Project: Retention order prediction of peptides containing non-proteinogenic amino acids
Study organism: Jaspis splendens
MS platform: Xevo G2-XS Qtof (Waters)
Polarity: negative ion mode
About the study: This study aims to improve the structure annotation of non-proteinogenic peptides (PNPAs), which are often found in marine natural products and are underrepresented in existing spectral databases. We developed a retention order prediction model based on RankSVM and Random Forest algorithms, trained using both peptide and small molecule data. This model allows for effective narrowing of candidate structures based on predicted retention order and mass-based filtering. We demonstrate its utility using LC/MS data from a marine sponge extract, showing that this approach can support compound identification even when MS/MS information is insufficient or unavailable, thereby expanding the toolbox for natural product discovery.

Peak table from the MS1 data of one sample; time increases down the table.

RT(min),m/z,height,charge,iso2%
9.60,339.200,3.6e2,-,-
9.60,829.484,3.1e2,-,-
9.61,746.410,4.2e2,-,-
9.61,1507.938,3.8e2,1,-
9.61,1581.966,3.6e2,-,-
9.61,1633.907,2.7e2,-,-
9.61,779.407,6.0e2,-,-
9.61,915.448,3.5e2,-,-
9.61,740.432,3.1e2,1,-
9.61,858.521,2.9e2,-,-
9.61,745.407,6.4e2,-,-
9.61,1535.981,5.0e2,-,-
9.61,768.498,4.8e2,-,-
9.61,1571.932,4.3e2,-,-
9.62,1568.918,6.1e2,-,-
9.62,1553.963,4.4e2,-,-
9.62,1650.890,3.7e2,-,-
9.62,819.449,3.5e2,-,-
9.62,775.399,3.4e2,-,-
9.62,1465.901,3.2e2,-,-
9.62,1552.929,6.0e2,-,-
9.62,906.401,3.6e2,-,-
9.62,805.448,3.2e2,-,-
9.63,100.938,4.5e2,-,-
9.63,1651.905,2.7e2,-,-
9.63,816.514,3.4e2,-,-
9.63,1571.963,4.2e2,-,-
9.63,914.423,4.6e2,-,-
9.63,804.490,3.5e2,-,-
9.63,144.923,2.8e2,-,-
9.63,739.427,6.4e2,-,-
9.63,1535.982,5.0e2,1,-
9.63,865.411,4.1e2,-,-
9.63,1552.906,3.7e2,-,-
9.63,1553.948,3.3e2,-,-
9.63,805.469,4.6e2,-,-
9.63,134.895,4.2e2,-,-
9.63,827.496,4.0e2,-,-
9.64,779.403,5.4e2,1,-
9.64,829.491,3.8e2,1,-
9.64,828.490,3.8e2,-,-
9.64,843.477,2.8e2,-,-
9.64,869.408,3.1e2,-,-
9.65,1569.925,5.3e2,-,-
9.65,815.485,3.5e2,-,-
9.65,1541.895,2.9e2,-,-
9.65,100.939,3.0e2,-,-
9.65,768.492,5.7e2,1,-
9.65,906.415,4.8e2,1,-
9.65,867.392,2.7e2,-,-
9.65,780.416,5.1e2,-,-
9.65,1507.910,4.0e2,-,-
9.65,775.410,3.8e2,1,-
9.65,867.430,3.6e2,-,-
9.65,1552.922,5.5e2,-,-
9.65,827.482,5.1e2,-,-
9.65,1582.012,3.3e2,-,-
9.65,741.434,2.9e2,-,-
9.65,144.924,2.9e2,-,-
9.66,779.435,5.7e2,-,-
9.66,1570.935,6.0e2,-,-
9.66,1551.926,5.5e2,1,-
9.66,740.446,4.1e2,-,-
9.66,1571.973,3.0e2,-,-
9.66,857.505,4.5e2,-,-
9.66,906.429,3.8e2,-,-
9.66,134.897,3.4e2,-,-
9.66,913.406,5.9e2,-,-
9.66,787.453,4.9e2,-,-
9.66,865.402,3.8e2,-,-
9.66,914.435,3.5e2,-,-
9.66,746.415,3.3e2,-,-
9.67,1649.901,4.7e2,-,-
9.67,828.506,3.4e2,-,-
9.67,1534.994,4.1e2,-,-
9.67,1551.979,6.3e2,-,-
9.67,1505.938,3.7e2,-,-
9.67,1580.970,3.3e2,-,-
9.67,134.894,3.2e2,-,-
9.68,100.939,3.7e2,-,-
9.68,1533.951,5.6e2,-,-
9.68,1570.964,4.8e2,1,-
9.68,485.288,4.0e2,-,-
9.68,906.399,4.0e2,-,-
9.68,775.412,3.9e2,-,-
9.68,1569.939,3.3e2,-,-
9.68,858.533,2.6e2,-,-
9.69,884.441,5.0e2,-,-
9.69,116.939,2.8e2,-,-
9.69,1534.021,3.8e2,1,-
9.69,779.412,6.3e2,-,-
9.69,325.183,2.9e2,-,-
9.70,745.409,4.7e2,-,-
9.70,765.539,2.9e2,-,-
9.70,197.808,2.6e2,-,-
9.70,471.342,4.0e2,-,-
9.70,1568.957,4.1e2,1,-
9.70,745.394,2.7e2,-,-
9.70,819.439,4.4e2,-,-
9.70,885.441,3.7e2,-,-
9.71,775.409,4.1e2,-,-
9.71,804.456,5.9e2,-,-
9.71,471.353,5.8e2,-,-
9.71,1579.977,3.5e2,-,-
9.71,779.434,3.2e2,-,-
9.71,915.407,3.0e2,1,-
9.71,805.470,2.7e2,-,-
9.71,857.522,4.7e2,-,-
9.71,588.412,2.8e2,-,-
9.72,787.448,5.1e2,-,-
9.72,804.479,3.2e2,1,-
9.72,1567.960,2.9e2,-,-
9.72,885.413,2.8e2,-,-
9.72,867.399,2.8e2,-,-
9.72,767.508,4.7e2,-,-
9.72,884.440,3.1e2,-,-
9.72,1533.012,3.2e2,-,-
9.72,134.893,3.2e2,-,-
9.72,739.455,3.1e2,-,-
9.72,311.173,3.0e2,-,-
9.73,787.434,3.1e2,-,-
9.73,779.418,5.2e2,-,-
9.74,117.929,2.9e2,-,-
9.74,827.495,2.7e2,-,-
9.74,100.938,5.1e2,-,-
9.74,739.429,4.8e2,-,-
9.75,195.808,3.3e2,-,-
9.75,775.413,3.6e2,-,-
9.75,187.942,3.2e2,-,-
9.75,802.475,4.7e2,-,-
9.75,195.816,3.4e2,-,-
9.75,813.486,6.3e2,-,-
9.75,588.399,3.1e2,-,-
9.76,325.188,5.1e2,-,-
9.77,102.934,4.1e2,-,-
9.77,187.947,2.7e2,-,-
9.77,786.438,3.6e2,-,-
9.77,339.204,2.7e2,-,-
9.77,325.180,2.7e2,-,-
9.77,311.169,3.9e2,-,-
9.77,801.448,3.1e2,-,-
9.77,197.811,3.1e2,-,-
9.78,801.477,3.2e2,-,-
9.78,265.125,2.7e2,-,-
9.78,197.808,3.6e2,-,-
9.78,588.409,3.4e2,-,-
9.79,813.496,3.9e2,-,-
9.79,134.897,2.7e2,-,-
9.79,195.811,2.8e2,-,-
9.79,801.459,2.9e2,-,-
9.79,102.930,2.7e2,-,-
9.80,813.512,4.6e2,-,-
9.80,311.174,2.9e2,-,-
9.80,518.367,4.8e2,-,-
9.81,619.283,5.4e2,1,-
9.81,785.442,3.3e2,-,-
9.81,518.355,4.6e2,-,-
9.82,325.186,3.4e2,-,-
9.83,102.934,3.4e2,-,-
9.83,311.168,3.4e2,-,-
9.84,944.728,5.0e2,-,-
9.84,325.184,3.6e2,-,-
9.84,117.927,3.2e2,-,-
9.85,571.282,3.0e2,-,-
9.85,619.293,5.4e2,-,-
9.86,658.286,3.3e2,-,-
9.87,944.708,4.8e2,-,-
9.87,117.936,3.3e2,-,-
9.87,102.934,2.9e2,-,-
9.89,117.927,3.5e2,-,-
9.89,571.270,3.1e2,1,-
9.91,474.358,2.9e2,-,-
9.91,943.694,4.7e2,-,-
9.91,1473.002,2.7e2,-,-
9.92,117.926,3.2e2,-,-
9.92,571.277,2.9e2,-,-
9.92,325.187,3.1e2,-,-
9.93,609.261,2.9e2,1,35
9.93,945.719,2.7e2,-,-
9.93,621.283,4.2e2,-,-
9.93,117.929,3.2e2,-,-
9.93,187.946,3.0e2,-,-
9.93,811.504,2.7e2,-,-
9.93,944.734,4.2e2,-,-
9.93,544.376,3.0e2,-,-
9.94,1472.990,2.8e2,1,-
9.94,811.489,2.8e2,-,-
9.95,945.703,3.6e2,-,-
9.95,117.928,3.0e2,-,-
9.96,658.283,3.9e2,-,-
9.96,620.284,3.3e2,-,-
9.96,1045.648,3.2e2,1,-
9.96,1045.664,3.2e2,-,-
9.97,1047.641,2.7e2,-,-
9.97,519.354,4.5e2,1,-
9.97,571.276,3.7e2,-,-
9.97,1474.012,3.3e2,-,-
9.97,117.934,2.7e2,-,-
9.98,518.350,5.2e2,-,-
9.98,622.282,3.4e2,-,-
9.98,1472.980,2.7e2,-,-
9.98,325.183,3.0e2,-,-
9.99,544.366,4.6e2,-,-
9.99,621.287,4.8e2,-,-
9.99,571.289,3.7e2,-,-
9.99,311.173,2.9e2,-,-
10.00,117.931,3.6e2,-,-
10.00,658.294,2.8e2,-,-
10.00,620.301,3.1e2,-,-
10.02,325.193,5.1e2,-,-
10.02,231.935,2.7e2,-,-
10.02,943.709,5.5e2,-,-
10.02,567.348,2.8e2,-,-
10.02,265.127,2.7e2,-,-
10.03,621.275,3.3e2,-,-
10.03,620.282,2.9e2,-,-
10.03,102.932,2.8e2,-,-
10.03,117.930,2.7e2,-,-
10.04,134.897,2.7e2,-,-
10.05,943.697,3.0e2,-,-
10.05,144.923,2.8e2,-,-
10.05,339.196,3.9e2,-,-
10.06,473.352,5.6e2,1,-
10.06,619.294,4.5e2,-,-
10.06,325.184,3.5e2,-,-
10.06,621.284,3.0e2,-,-
10.07,811.490,3.1e2,-,-
10.08,117.928,5.3e2,-,-
10.08,134.892,3.3e2,-,-
10.08,518.361,2.8e2,-,-
10.08,102.934,4.0e2,-,-
10.09,102.931,3.3e2,-,-
10.09,781.489,3.4e2,-,-
10.10,231.932,3.6e2,-,-
10.10,339.204,3.0e2,-,-
10.11,187.941,3.1e2,-,-
10.11,195.810,3.3e2,-,-
10.12,811.491,2.8e2,-,-
10.12,195.814,4.8e2,-,-
10.12,197.806,5.3e2,-,-
10.12,129.937,3.2e2,-,-
10.12,117.931,4.4e2,-,-
10.13,117.927,4.6e2,-,-
10.14,325.188,3.7e2,-,-
10.14,588.402,3.5e2,-,-
10.14,102.934,3.6e2,-,-
10.15,99.929,3.4e2,-,-
10.15,195.809,3.4e2,-,-
10.16,197.809,6.3e2,-,-
10.17,134.895,3.0e2,-,-
10.17,102.935,2.8e2,-,-
10.19,187.944,2.9e2,-,-
10.20,811.488,2.8e2,1,-
10.20,325.188,3.5e2,-,-
10.20,102.933,4.1e2,-,-
10.21,100.939,4.8e2,-,-
10.21,195.812,4.5e2,-,-
10.21,588.411,3.3e2,-,-
10.21,102.929,3.2e2,-,-
10.21,199.806,2.7e2,-,-
10.22,117.927,4.2e2,-,-
10.22,339.200,3.1e2,-,-
10.24,134.896,3.6e2,-,-
10.24,197.813,4.0e2,-,-
10.25,311.173,3.9e2,-,-
10.25,197.808,5.8e2,-,-
10.25,325.185,4.1e2,-,-
10.25,311.165,2.8e2,-,-
10.27,187.943,3.7e2,-,-
10.27,102.931,3.5e2,-,-
10.28,136.893,3.1e2,-,-
10.28,197.809,4.8e2,-,-
10.28,311.172,3.3e2,-,-
10.29,339.198,3.7e2,-,-
10.29,195.810,3.8e2,-,-
10.29,134.895,3.6e2,-,-
10.30,231.934,3.4e2,-,-
10.31,339.215,2.8e2,-,-
10.31,197.808,4.5e2,-,-
10.31,144.926,3.0e2,-,-
10.31,117.930,4.7e2,-,-
10.32,187.943,4.0e2,-,-
10.32,588.404,3.2e2,1,-
10.32,311.174,2.7e2,-,-
10.32,195.812,3.8e2,-,-
10.32,339.199,2.7e2,-,-
10.33,102.932,4.3e2,-,-
10.33,197.813,4.1e2,-,-
10.33,231.933,3.3e2,-,-
10.34,187.939,2.9e2,-,-
10.34,588.401,3.5e2,-,-
10.34,102.929,2.7e2,-,-
10.34,100.943,4.1e2,-,-
10.34,325.189,3.4e2,-,-
10.34,339.204,3.2e2,-,-
10.34,195.817,2.7e2,-,-
10.35,136.893,2.9e2,-,-
10.36,102.936,3.0e2,-,-
10.36,187.942,4.9e2,-,-
10.36,195.810,4.7e2,-,-
10.37,231.932,2.9e2,-,-
10.37,197.809,4.3e2,-,-
10.37,117.934,2.9e2,-,-
10.37,216.853,2.7e2,-,-
10.38,91.003,3.6e2,-,-
10.38,134.896,3.4e2,-,-
10.38,187.945,2.8e2,-,-
10.39,117.929,4.0e2,-,-
10.43,144.925,3.3e2,-,-
10.43,311.166,2.9e2,-,-
10.43,588.417,2.7e2,-,-
10.44,101.937,2.6e2,-,-
10.45,187.941,3.0e2,-,-
10.45,391.260,4.7e2,-,-
10.45,269.215,3.0e2,-,-
10.46,311.173,3.3e2,-,-
10.46,117.929,4.8e2,-,-
10.47,136.893,2.8e2,-,-
10.48,231.931,3.2e2,-,-
10.49,187.944,4.0e2,-,-
10.50,102.933,3.5e2,-,-
10.51,216.860,2.7e2,-,-
10.51,339.202,5.6e2,-,-
10.53,114.933,3.2e2,-,-
10.53,134.895,2.9e2,-,-
10.54,101.933,3.5e2,-,-
10.54,99.927,2.9e2,-,-
10.54,195.813,5.0e2,-,-
10.54,197.809,3.5e2,-,-
10.54,231.931,3.0e2,-,-
10.55,174.864,2.9e2,-,-
10.55,144.923,3.9e2,-,-
10.55,99.924,3.0e2,-,-
10.56,144.926,3.0e2,-,-
10.57,311.171,3.3e2,-,-
10.57,391.253,3.8e2,-,-
10.57,114.936,2.9e2,-,-
10.58,216.851,3.4e2,-,-
10.58,637.146,3.6e2,-,-
10.58,102.932,4.8e2,-,-
10.59,117.928,3.5e2,-,-
10.59,134.900,2.8e2,-,-
10.59,100.940,3.9e2,-,-
10.59,138.892,2.8e2,-,-
10.60,117.932,4.5e2,-,-
10.60,102.936,5.1e2,-,-
10.61,339.194,2.7e2,-,-
10.61,174.860,2.7e2,-,-
10.61,187.950,2.7e2,-,-
10.61,101.937,3.2e2,-,-
10.62,104.928,2.8e2,-,-
10.62,231.933,2.7e2,-,-
10.62,339.203,3.3e2,-,-
10.62,311.172,2.7e2,-,-
10.62,99.925,3.1e2,-,-
10.62,134.893,2.7e2,-,-
10.63,116.940,3.6e2,-,-
10.64,117.929,4.2e2,-,-
10.65,134.895,3.9e2,-,-
10.65,339.197,2.9e2,-,-
10.65,102.937,2.9e2,-,-
10.65,231.936,5.3e2,-,-
10.65,157.930,3.6e2,-,-
10.66,588.419,2.7e2,-,-
10.66,102.941,3.2e2,-,-
10.67,187.938,3.7e2,-,-
10.68,117.933,5.5e2,-,-
10.68,102.933,5.1e2,-,-
10.68,339.203,3.4e2,-,-
10.69,311.171,3.7e2,1,-
10.69,157.936,3.1e2,-,-
10.70,195.811,3.9e2,-,-
10.70,102.933,3.1e2,-,-
10.71,102.937,3.2e2,-,-
10.71,99.924,3.4e2,-,-
10.71,117.928,4.7e2,-,-
10.71,115.923,3.4e2,-,-
10.71,114.934,2.7e2,-,-
10.72,157.927,2.7e2,-,-
10.72,100.944,2.7e2,-,-
10.72,588.405,3.9e2,-,-
10.72,144.922,2.9e2,-,-
10.73,134.895,3.9e2,-,-
10.73,102.937,3.0e2,-,-
10.73,339.200,3.9e2,-,-
10.73,187.938,2.8e2,-,-
10.73,114.937,3.6e2,-,-
10.73,200.858,2.8e2,-,-
10.74,187.943,2.8e2,-,-
10.75,216.853,3.1e2,-,-
10.75,117.932,5.1e2,-,-
10.75,98.939,2.9e2,-,-
10.76,339.196,3.1e2,-,-
10.76,297.246,3.0e2,-,-
10.76,99.923,3.4e2,-,-
10.76,101.932,3.3e2,-,-
10.76,295.730,3.0e2,-,-
10.77,144.926,4.8e2,-,-
10.78,339.201,4.7e2,1,-
10.78,295.739,3.4e2,-,-
